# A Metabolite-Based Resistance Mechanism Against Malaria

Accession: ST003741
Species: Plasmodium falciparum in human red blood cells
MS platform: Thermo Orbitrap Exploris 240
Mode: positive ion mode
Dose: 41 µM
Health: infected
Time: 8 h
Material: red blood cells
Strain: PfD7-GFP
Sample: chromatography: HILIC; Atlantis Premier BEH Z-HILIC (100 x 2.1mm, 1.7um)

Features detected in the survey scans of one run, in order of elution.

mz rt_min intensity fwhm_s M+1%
90.0911 3.05 8.1e4 120 -
104.0704 3.05 7.2e4 27 -
130.1588 3.07 2.0e5 9 -
248.1410 3.07 9.2e4 15 -
68.4644 3.08 4.1e5 29 -
247.1362 3.10 6.8e4 8 -
76.0391 3.11 3.1e5 24 -
276.1801 3.11 1.1e5 19 19
706.2184 3.11 9.4e4 36 42
247.1522 3.11 8.3e4 15 -
245.1281 3.11 7.8e4 14 18
172.1329 3.13 2.3e5 6 -
707.2389 3.13 8.1e4 37 -
285.0995 3.13 6.0e4 16 -
111.0914 3.14 2.2e5 17 -
305.1967 3.14 7.2e4 16 -
171.1489 3.16 2.8e5 19 -
61.0476 3.16 1.9e5 44 -
184.9852 3.16 1.8e5 26 -
130.1588 3.19 2.1e5 8 -
114.0660 3.24 4.4e5 12 -
194.1172 3.25 1.5e5 17 -
60.0806 3.33 1.5e5 17 -
104.1067 3.38 4.8e5 3 -
375.3211 3.38 8.9e4 35 23
374.3007 3.44 8.5e4 48 -
148.1137 3.47 2.8e5 4 -
101.0707 3.47 8.6e4 5 -
98.0711 3.47 7.8e4 6 -
110.0710 3.47 5.5e4 4 -
84.0805 3.48 1.9e5 71 -
190.1070 3.51 3.9e5 23 10
148.1136 3.53 3.8e5 4 7
104.0918 3.54 5.6e4 6 -
76.0391 3.56 3.0e5 12 -
104.1009 3.58 1.1e5 7 -
104.1207 3.58 8.8e4 10 -
104.1141 3.58 7.4e4 6 -
106.1134 3.59 7.4e4 8 -
147.1173 3.62 1.2e5 25 -
148.1137 3.64 4.5e5 11 -
231.1699 3.68 2.0e5 23 -
106.1109 3.70 1.9e5 19 -
184.9851 3.70 1.8e5 22 -
104.1217 3.70 1.3e5 11 -
104.0785 3.70 7.6e4 7 -
284.2062 3.71 1.2e5 23 -
104.0923 3.71 1.1e5 11 -
207.2063 3.71 5.5e4 12 -
104.1106 3.73 2.1e5 7 -
61.0476 3.73 1.7e5 79 -
104.1209 3.73 1.5e5 7 -
104.1034 3.74 4.0e5 4 -
76.0391 3.74 3.2e5 7 -
104.1022 3.74 1.7e5 4 -
130.0972 3.76 8.0e4 19 -
76.0391 3.85 2.7e5 4 -
160.1328 3.87 1.9e5 3 -
194.1171 3.91 1.4e5 11 -
214.1433 3.91 6.9e4 18 -
76.0391 3.96 2.8e5 8 -
171.1488 4.02 2.5e5 16 -
83.0602 4.07 2.5e5 99 -
160.1279 4.07 7.5e4 11 -
708.5101 4.07 5.8e4 56 51
616.1627 4.12 7.9e4 13 -
130.1587 4.13 2.0e5 53 -
160.1284 4.13 1.1e5 9 -
162.1371 4.15 9.2e4 19 -
186.1485 4.16 2.1e5 35 15
291.0695 4.18 1.4e5 19 15
160.1372 4.18 1.3e5 17 -
393.3383 4.18 9.8e4 18 -
107.9666 4.18 7.1e4 18 -
228.0975 4.18 6.2e4 20 -
137.0455 4.19 3.6e5 23 -
651.1442 4.19 3.0e5 14 42
168.0652 4.19 2.9e5 5 -
111.0914 4.19 2.3e5 91 -
170.1172 4.19 1.7e5 26 -
194.1172 4.19 1.7e5 10 -
112.0503 4.19 1.2e5 19 -
188.1277 4.19 1.1e5 78 17
201.9753 4.19 1.0e5 14 -
195.1223 4.21 4.1e5 63 -
269.0876 4.21 3.1e5 18 13
101.0594 4.21 2.6e5 20 -
307.0433 4.21 1.0e5 19 -
313.1249 4.21 7.9e4 7 -
150.0547 4.21 7.4e4 18 -
123.9405 4.21 6.9e4 16 -
206.1205 4.21 6.1e4 20 -
388.3163 4.21 6.0e4 15 32
272.2328 4.21 5.7e4 12 -
76.0755 4.22 5.0e5 16 5
374.3006 4.22 2.6e5 13 24
375.3210 4.22 2.0e5 12 25
259.1225 4.22 6.4e4 41 -
273.1382 4.24 1.3e5 43 20
287.1538 4.24 8.0e4 47 -
654.1306 4.25 7.7e4 14 36
161.1301 4.25 7.7e4 18 -
239.1485 4.27 4.9e5 206 -
160.1294 4.30 1.2e5 6 -
160.1352 4.33 1.9e5 4 7
134.0809 4.33 6.3e4 20 -
160.1378 4.35 9.0e4 8 16
194.1172 4.39 1.5e5 6 -
90.0911 4.42 4.6e5 7 -
194.1172 4.44 1.6e5 15 -
707.4897 4.50 5.7e4 67 -
171.1489 4.59 2.6e5 33 -
365.1271 4.59 6.3e4 38 -
85.0758 4.62 4.0e5 4 -
98.0710 4.62 1.3e5 4 -
124.0867 4.62 7.7e4 5 -
684.1629 4.65 7.5e4 36 -
76.0391 4.69 3.0e5 4 -
660.2130 4.72 8.5e4 17 40
111.0914 4.73 2.2e5 4 -
246.0903 4.75 2.1e5 19 11
167.0831 4.75 6.5e4 7 -
68.4644 4.76 1.5e5 62 -
173.1093 4.78 3.0e5 5 -
166.0802 4.78 8.8e4 20 -
198.1598 4.78 5.4e4 53 -
132.0980 4.79 6.8e4 3 -
782.2572 4.81 3.9e5 20 -
123.0550 4.82 1.9e5 6 -
195.1223 4.84 2.9e5 5 -
212.1060 4.84 8.6e4 41 -
803.2359 4.84 5.4e4 19 64
302.1163 4.85 2.4e5 14 15
60.0442 4.87 5.5e5 23 -
192.1227 4.87 2.1e5 66 -
196.0938 4.87 1.8e5 17 -
171.1027 4.88 4.5e5 14 -
149.0594 4.88 2.0e5 13 13
167.0832 4.88 1.0e5 10 -
210.0497 4.88 9.9e4 16 -
779.2587 4.88 6.5e4 22 -
293.1354 4.88 6.2e4 21 -
787.2741 4.90 2.7e5 20 40
619.1624 4.90 1.5e5 39 -
204.1158 4.90 1.4e5 5 -
783.2606 4.90 1.2e5 18 -
173.1030 4.90 5.6e4 6 -
173.1094 4.92 3.5e5 14 -
172.1089 4.92 2.1e5 5 -
131.0489 4.92 1.1e5 17 -
172.1010 4.92 8.3e4 16 -
190.0859 4.92 8.2e4 18 -
495.3420 4.92 7.8e4 21 -
172.1116 4.92 6.9e4 12 -
153.0598 4.92 6.8e4 15 -
155.0796 4.92 6.7e4 19 -
336.1695 4.92 6.4e4 17 -
133.0987 4.93 1.0e5 8 -
106.0860 4.95 9.8e4 15 -
172.1108 4.95 9.4e4 17 -
103.0540 4.95 6.9e4 20 -
166.0817 4.96 2.0e5 10 -
282.1807 4.96 6.9e4 17 -
137.0707 4.98 9.6e4 15 -
132.0964 4.99 1.2e5 9 -
92.1100 5.02 4.6e5 11 -
204.1159 5.02 2.7e5 9 -
204.1306 5.02 1.6e5 19 -
234.0265 5.02 6.5e4 17 -
151.0962 5.02 6.0e4 112 -
200.1278 5.04 3.8e5 14 -
240.1226 5.04 2.0e5 18 18
204.1121 5.04 9.0e4 14 -
204.1289 5.05 3.1e5 23 11
461.3576 5.05 1.9e5 23 30
139.1223 5.05 9.7e4 20 -
243.1699 5.05 7.6e4 22 -
132.1047 5.07 4.5e5 12 -
745.2745 5.07 9.6e4 18 46
204.1331 5.07 7.1e4 6 -
132.0989 5.10 4.3e5 14 -
204.1167 5.10 2.7e5 17 -
158.1173 5.10 2.2e5 21 -
132.1222 5.10 6.7e4 8 -
76.0391 5.11 3.0e5 54 -
205.1197 5.11 1.8e5 16 -
89.0707 5.11 1.0e5 16 -
132.1104 5.11 7.2e4 9 -
769.2516 5.13 8.9e4 16 -
173.1281 5.13 7.1e4 20 -
138.1154 5.15 2.4e5 18 -
133.0986 5.15 2.3e5 14 -
85.0758 5.15 1.8e5 5 -
145.0493 5.15 6.6e4 23 -
383.1378 5.15 5.4e4 16 -
307.0434 5.16 8.6e4 12 -
319.1156 5.16 7.6e4 10 -
269.0875 5.16 7.2e4 14 -
620.1655 5.16 7.1e4 20 -
275.0531 5.16 6.9e4 16 -
60.0442 5.18 4.7e5 7 -
754.2866 5.18 1.4e5 17 39
85.0282 5.18 5.6e4 23 -
132.0983 5.19 4.9e5 6 -
200.1278 5.19 4.7e5 14 14
204.1170 5.19 3.0e5 16 -
132.1079 5.19 1.5e5 7 -
132.1069 5.19 1.1e5 13 -
204.1325 5.19 8.5e4 9 -
294.1555 5.19 5.7e4 12 -
205.1197 5.21 1.5e5 7 -
176.0654 5.21 6.1e4 15 -
194.1171 5.24 1.1e5 27 -
204.1275 5.25 3.8e5 25 -
706.2182 5.27 1.0e5 33 -
122.0709 5.28 6.2e4 5 -
130.1588 5.30 1.7e5 60 -
195.1223 5.32 3.2e5 24 -
159.1489 5.32 1.2e5 13 16
374.3007 5.32 1.0e5 8 26
111.0914 5.33 2.5e5 47 -
195.1227 5.35 2.9e5 6 -
194.1172 5.35 1.3e5 10 -
202.1435 5.35 6.8e4 16 -
243.2791 5.38 6.4e4 28 -
173.1362 5.39 7.0e4 26 -
83.0602 5.41 2.1e5 17 -
133.0987 5.41 6.7e4 7 -
260.1059 5.41 6.7e4 19 -
60.0442 5.42 3.3e5 5 -
144.0963 5.42 6.7e4 5 -
132.0984 5.44 1.7e5 6 -
144.0976 5.44 1.6e5 6 -
132.0970 5.44 8.6e4 7 -
139.1224 5.44 7.7e4 13 -
80.0493 5.44 6.9e4 37 -
700.1365 5.45 1.0e5 46 -
60.0442 5.47 3.0e5 5 -
133.1077 5.47 5.5e4 6 -
144.0976 5.50 3.3e5 5 -
69.0697 5.50 1.2e5 9 -
542.2057 5.50 7.3e4 15 -
84.0806 5.50 6.0e4 8 -
769.2514 5.52 7.4e4 17 -
133.1076 5.52 6.6e4 5 -
145.0986 5.53 1.1e5 9 -
133.0996 5.53 1.1e5 4 -
182.0574 5.55 4.3e5 11 -
132.0990 5.55 3.0e5 13 -
138.1155 5.55 2.3e5 10 -
116.0816 5.55 5.7e4 14 -
60.0442 5.56 3.3e5 8 -
754.2867 5.56 9.6e4 22 -
217.1543 5.56 6.0e4 16 -
132.1049 5.58 3.2e5 12 -
794.5464 5.58 5.4e4 20 -
132.0984 5.59 3.0e5 12 -
195.1223 5.59 2.2e5 7 -
745.2746 5.59 6.0e4 20 -
265.1187 5.59 5.6e4 19 -
69.0697 5.61 1.8e5 10 -
319.1155 5.61 9.7e4 8 -
447.2016 5.61 6.7e4 6 -
144.1049 5.62 4.1e5 20 -
122.0710 5.62 2.9e5 24 -
266.1085 5.62 1.0e5 24 23
144.0981 5.64 3.2e5 13 -
447.2552 5.64 1.5e5 10 16
144.1087 5.64 7.7e4 9 -
279.1334 5.64 6.8e4 14 -
267.1270 5.64 6.5e4 24 -
84.0806 5.64 6.2e4 19 -
244.0924 5.64 5.9e4 13 -
175.0863 5.64 5.5e4 15 -
408.2056 5.65 3.4e5 11 19
76.0391 5.65 2.9e5 27 -
123.0550 5.65 2.2e5 67 -
146.1058 5.65 2.0e5 19 -
144.1064 5.65 1.7e5 11 -
360.1984 5.65 1.4e5 18 -
309.1182 5.65 1.1e5 27 -
173.1281 5.65 7.3e4 14 -
266.1185 5.65 6.6e4 23 -
79.0210 5.67 4.6e5 10 -
194.1172 5.68 1.5e5 17 -
276.1007 5.70 5.0e5 20 23
171.1489 5.70 2.3e5 19 -
90.0547 5.70 1.8e5 90 -
166.0835 5.71 1.9e5 18 -
759.2696 5.71 1.2e5 20 55
195.1224 5.73 3.0e5 12 -
274.1216 5.73 5.8e4 19 -
113.1071 5.75 1.4e5 54 -
329.2066 5.75 6.8e4 10 -
188.1390 5.76 4.9e5 22 10
374.3006 5.76 6.9e4 9 -
111.0914 5.79 2.6e5 17 -
83.0602 5.81 1.9e5 6 -
178.0859 5.81 6.4e4 11 -
189.0736 5.82 2.3e5 7 6
90.0547 5.82 1.9e5 32 -
361.2187 5.87 1.9e5 18 -
356.1149 5.87 1.2e5 30 -
261.1804 5.87 1.1e5 12 -
111.0914 5.89 3.8e5 6 -
281.0084 5.89 5.5e4 11 -
233.0782 5.89 5.4e4 69 -
186.1121 5.90 5.1e5 15 -
520.2504 5.90 1.2e5 12 28
156.0418 5.92 4.8e5 7 -
195.1224 5.92 2.8e5 4 -
355.1201 5.92 2.2e5 30 -
159.0914 5.92 6.3e4 13 -
265.0346 5.92 5.6e4 13 -
86.0962 5.93 2.2e5 5 -
636.3335 5.93 6.2e4 16 34
79.0210 5.95 3.8e5 14 -
194.1172 5.95 3.0e5 24 -
60.0442 5.95 1.3e5 42 -
188.1277 5.95 1.2e5 7 -
733.2540 5.95 9.9e4 19 42
164.1278 5.95 7.1e4 16 -
118.0830 5.96 4.7e5 8 -
303.1909 5.96 3.7e5 10 17
97.0758 5.96 7.6e4 107 -
433.2397 5.96 7.0e4 14 -
187.1155 5.96 5.5e4 15 -
118.1032 5.98 7.1e4 9 -
118.0785 5.98 6.3e4 13 -
317.1579 5.98 5.4e4 16 -
162.1234 5.99 4.0e5 13 -
508.0020 5.99 7.9e4 61 -
184.1328 6.01 3.0e5 6 -
118.0914 6.01 1.0e5 7 -
299.1344 6.03 2.3e5 15 -
146.0921 6.04 1.4e5 17 -
455.2214 6.04 6.5e4 15 -
140.0679 6.06 1.7e5 19 -
273.1206 6.06 8.0e4 13 -
412.0753 6.06 5.5e4 7 -
184.1328 6.07 3.9e5 9 12
195.1224 6.07 3.0e5 88 -
257.1467 6.07 1.0e5 15 20
346.2330 6.09 1.4e5 13 -
358.2330 6.09 1.1e5 11 19
184.0899 6.10 8.3e4 14 -
118.1028 6.10 7.4e4 6 -
184.9852 6.12 1.8e5 129 -
118.0687 6.12 6.8e4 6 -
83.0602 6.13 2.1e5 33 -
118.0903 6.13 1.7e5 15 -
118.0892 6.15 3.1e5 10 -
177.1343 6.18 2.2e5 7 -
383.1378 6.21 4.9e5 9 16
189.1311 6.21 4.2e5 10 4
614.2708 6.23 1.0e5 13 30
109.0631 6.23 5.8e4 14 -
130.1588 6.24 2.3e5 35 -
60.0555 6.24 1.0e5 9 -
162.0758 6.24 7.9e4 16 -
152.0538 6.26 1.7e5 11 -
72.0806 6.26 1.6e5 46 -
138.0483 6.26 1.3e5 13 -
155.0685 6.26 9.6e4 13 -
278.1164 6.26 8.4e4 11 -
146.1649 6.27 4.6e5 15 -
133.0315 6.27 2.4e5 12 7
116.0704 6.27 1.2e5 62 -
104.0526 6.27 1.1e5 12 -
158.0676 6.27 8.7e4 13 -
190.1434 6.27 5.5e4 11 -
151.0614 6.29 1.9e5 13 7
166.0859 6.29 1.0e5 69 -
374.3007 6.29 9.6e4 45 -
203.2226 6.29 8.8e4 14 14
241.1478 6.30 6.5e4 9 -
212.1060 6.32 6.2e4 16 -
184.9852 6.33 2.2e5 5 -
88.0755 6.33 2.0e5 46 -
100.1118 6.33 1.1e5 51 -
145.1333 6.33 8.8e4 15 -
241.1459 6.33 5.7e4 20 -
90.0547 6.35 1.7e5 5 -
494.8107 6.38 6.4e4 41 -
146.1129 6.40 1.2e5 5 -
185.9830 6.41 2.5e5 44 -
146.1203 6.41 1.9e5 9 -
146.1135 6.41 1.8e5 9 -
146.1233 6.41 5.8e4 9 -
189.1314 6.44 3.0e5 4 8
171.1489 6.44 2.0e5 6 -
87.0438 6.44 5.7e4 9 -
251.0692 6.46 2.9e5 13 9
146.1222 6.47 7.5e4 10 -
476.2495 6.47 6.3e4 8 33
130.1588 6.49 2.6e5 12 -
83.0602 6.49 1.9e5 8 -
223.0306 6.49 7.9e4 11 -
146.1112 6.51 6.2e4 9 -
393.3384 6.55 7.1e4 19 32
